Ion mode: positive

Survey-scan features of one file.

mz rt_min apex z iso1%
567.420 54.32 7.5e3 - -
877.625 54.32 5.8e3 - -
834.573 54.32 4.2e3 - -
1150.568 54.36 1.1e4 1 67
306.742 54.39 5.2e3 - -
335.258 54.39 4.1e3 - -
863.570 54.39 2.4e3 - -
794.569 54.42 1.6e4 - -
1132.739 54.42 1.5e4 - -
1183.279 54.42 5.0e3 - -
775.502 54.42 4.7e3 - -
613.275 54.42 3.5e3 - -
396.276 54.42 3.0e3 - -
381.035 54.46 1.1e4 - -
1385.816 54.46 9.6e3 - -
793.530 54.46 7.2e3 - -
806.562 54.46 5.9e3 - -
859.488 54.49 4.9e3 - -
729.036 54.53 1.0e4 - -
797.518 54.56 3.1e4 - -
609.264 54.56 1.2e4 - -
266.232 54.56 7.4e3 - -
871.574 54.56 6.4e3 - -
940.600 54.56 6.1e3 - -
394.319 54.59 8.6e3 - -
1103.705 54.59 5.1e3 - -
236.180 54.59 4.5e3 - -
927.588 54.63 1.2e4 1 33
727.363 54.63 4.7e3 - -
378.020 54.66 2.8e3 - -
1123.613 54.70 1.1e4 1 70
249.181 54.70 7.4e3 - -
931.540 54.70 5.5e3 - -
926.585 54.73 1.9e4 - -
750.522 54.73 1.5e4 - -
1040.482 54.73 7.7e3 - -
379.038 54.77 3.9e4 - -
1286.169 54.77 1.1e4 - -
934.647 54.77 1.1e4 1 70
266.233 54.77 9.8e3 - -
402.811 54.77 8.3e3 - -
188.019 54.77 7.7e3 - -
708.512 54.77 7.4e3 - -
764.540 54.77 5.3e3 - -
608.267 54.77 4.6e3 - -
806.541 54.80 8.2e3 1 52
827.471 54.80 7.7e3 - -
683.074 54.84 1.1e4 2 89
699.596 54.84 6.1e3 - -
1039.489 54.84 5.4e3 - -
792.580 54.84 4.1e3 - -
609.098 54.84 2.8e3 - -
680.480 54.88 7.2e3 - -
721.507 54.88 5.8e3 - -
811.497 54.91 1.1e4 - -
1271.726 54.91 9.5e3 - -
561.842 54.91 5.1e3 - -
714.551 54.95 2.1e4 - -
897.628 54.95 1.7e4 - -
644.591 54.95 1.4e4 - -
694.496 54.95 1.3e4 - -
1272.728 54.95 1.2e4 - -
740.523 54.95 9.4e3 - -
1114.728 54.95 6.3e3 - -
1107.705 54.95 4.9e3 - -
1122.644 54.95 4.7e3 - -
897.579 54.95 2.2e3 - -
235.182 54.98 2.3e4 - -
758.570 54.98 5.7e3 - -
470.357 55.01 5.7e3 - -
553.261 55.05 4.3e4 3 82
570.325 55.05 2.7e4 - -
382.029 55.05 1.6e4 - -
189.017 55.05 1.2e4 - -
540.600 55.05 1.0e4 - -
539.623 55.05 9.5e3 - -
117.590 55.05 4.3e3 - -
304.637 55.08 6.6e3 - -
380.023 55.08 5.9e3 - -
377.032 55.08 5.1e3 - -
852.393 55.11 7.4e3 - -
269.813 55.11 6.2e3 - -
377.047 55.11 4.5e3 - -
188.019 55.14 1.2e4 - -
380.042 55.14 5.0e3 - -
541.617 55.18 1.1e4 - -
304.637 55.18 8.9e3 - -
540.934 55.18 7.0e3 - -
235.182 55.21 2.0e4 - -
188.019 55.21 1.4e4 - -
378.020 55.21 5.5e3 - -
189.017 55.24 1.1e4 - -
608.268 55.24 4.5e3 - -
189.016 55.24 4.1e3 - -
382.038 55.24 2.5e3 - -
359.747 55.27 6.1e3 - -
236.179 55.31 4.1e3 - -
810.937 55.34 2.3e4 - -
189.018 55.34 1.5e4 - -
540.625 55.34 1.0e4 - -
117.590 55.34 7.1e3 - -
609.311 55.37 4.8e3 - -
1081.227 55.37 4.4e3 - -
611.299 55.37 3.7e3 - -
548.270 55.43 4.8e3 - -
376.051 55.46 5.4e3 - -
405.215 55.46 3.2e3 - -
811.350 55.46 2.9e3 - -
308.001 55.49 2.6e4 - -
539.615 55.49 7.9e3 - -
394.309 55.49 6.7e3 - -
215.851 55.49 6.0e3 - -
405.448 55.49 4.6e3 - -
381.036 55.53 2.5e4 - -
1080.554 55.53 8.8e3 - -
405.461 55.53 5.8e3 - -
304.637 55.56 8.4e3 - -
311.995 55.56 6.5e3 - -
571.328 55.56 5.5e3 - -
309.998 55.59 2.1e4 - -
1253.534 55.59 4.5e3 - -
379.033 55.65 4.4e3 - -
188.019 55.68 1.0e4 - -
1080.887 55.68 8.3e3 - -
394.324 55.68 6.7e3 - -
1219.563 55.68 5.6e3 - -
811.940 55.68 4.0e3 - -
1125.688 55.74 8.3e3 - -
829.892 55.74 8.2e3 - -
610.261 55.74 5.3e3 - -
405.205 55.74 4.7e3 - -
818.398 55.74 3.5e3 - -
309.998 55.77 2.5e4 - -
189.018 55.77 1.3e4 - -
540.956 55.77 7.9e3 - -
235.182 55.83 2.1e4 - -
811.884 55.83 8.1e3 - -
810.971 55.83 3.8e3 - -
307.996 55.83 3.5e3 - -
553.245 55.83 3.3e3 - -
548.269 55.86 7.8e3 - -
1361.262 55.90 6.8e3 - -
359.749 55.90 6.6e3 - -
811.453 55.90 4.7e3 - -
309.998 55.93 2.5e4 - -
611.271 55.93 4.0e3 - -
304.637 55.96 8.9e3 - -
1495.690 55.99 8.8e3 - -
405.209 55.99 8.7e3 - -
269.812 55.99 7.6e3 - -
562.838 55.99 7.0e3 - -
377.036 56.02 6.0e3 - -
608.949 56.02 4.0e3 - -
117.590 56.08 5.6e3 - -
379.029 56.08 2.4e3 - -
309.998 56.11 2.0e4 - -
579.270 56.14 5.4e3 - -
819.416 56.14 4.7e3 - -
539.622 56.20 5.9e3 - -
308.001 56.23 3.5e4 - -
810.434 56.23 2.6e4 - -
188.019 56.23 1.6e4 - -
189.018 56.23 1.6e4 - -
376.023 56.23 9.0e3 - -
551.352 56.23 7.5e3 - -
1125.687 56.23 5.4e3 - -
189.019 56.23 4.0e3 - -
405.209 56.26 8.6e3 - -
405.461 56.26 7.4e3 - -
641.271 56.26 4.5e3 - -
377.032 56.26 4.3e3 - -
751.069 56.29 6.2e3 - -
405.218 56.32 3.8e3 - -
810.327 56.35 2.8e3 - -
375.988 56.35 2.4e3 - -
376.015 56.35 1.9e3 - -
269.813 56.38 4.7e3 - -
309.998 56.41 2.4e4 - -
304.637 56.41 9.7e3 - -
547.935 56.41 8.2e3 - -
539.617 56.41 5.4e3 - -
382.029 56.44 1.9e4 - -
610.268 56.44 1.4e4 1 29
1080.889 56.44 8.2e3 - -
1080.222 56.44 5.0e3 - -
540.955 56.47 6.7e3 - -
309.998 56.50 2.6e4 - -
189.018 56.50 1.3e4 - -
415.198 56.50 7.1e3 - -
117.590 56.50 5.1e3 - -
405.215 56.50 3.4e3 - -
379.047 56.50 2.3e3 - -
188.019 56.56 1.6e4 - -
1361.266 56.56 5.6e3 - -
378.020 56.60 6.7e3 - -
810.973 56.60 3.9e3 - -
117.590 56.62 5.5e3 - -
539.623 56.69 7.8e3 - -
540.963 56.72 3.2e3 - -
235.183 56.75 2.0e4 - -
269.814 56.75 8.0e3 - -
540.599 56.75 7.1e3 - -
377.035 56.75 4.8e3 - -
